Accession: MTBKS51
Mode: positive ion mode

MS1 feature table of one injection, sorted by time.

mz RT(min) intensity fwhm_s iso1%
998.073 3.34 5.1e1 2 -
532.067 3.34 4.3e1 4 -
189.051 3.34 3.8e1 3 -
516.088 3.34 3.5e1 3 -
950.019 3.34 3.5e1 2 -
136.116 3.34 3.3e1 3 -
1000.069 3.34 2.8e1 2 -
1011.162 3.35 6.1e1 4 -
1013.130 3.35 5.7e1 3 -
573.152 3.35 5.1e1 3 -
450.070 3.35 3.1e1 3 -
422.020 3.36 1.2e2 4 -
393.063 3.36 6.1e1 4 -
468.068 3.36 6.1e1 4 -
367.096 3.36 4.4e1 4 -
186.957 3.37 5.6e1 4 -
154.984 3.41 3.1e1 4 -
225.078 3.42 9.6e1 3 -
440.036 3.42 7.8e1 3 -
404.149 3.42 5.4e1 2 -
141.961 3.43 8.4e1 9 -
130.969 3.44 9.4e1 15 -
310.145 3.48 2.9e1 4 -
369.109 3.53 5.4e1 8 -
141.962 3.53 8.0e1 5 -
757.197 3.54 7.5e1 3 -
159.969 3.54 3.1e1 7 -
111.982 3.57 3.0e1 11 -
327.202 3.59 4.6e1 4 -
277.165 3.60 9.4e1 3 -
186.957 3.64 6.3e1 5 -
219.104 3.67 3.0e1 3 -
369.116 3.68 9.7e1 4 21
143.042 3.70 3.1e1 8 -
353.127 3.70 2.9e1 3 -
174.113 3.70 3.8e1 4 -
374.119 3.70 3.2e1 6 -
111.987 3.71 3.7e1 7 -
433.110 3.72 1.2e2 3 -
440.148 3.73 1.0e2 3 -
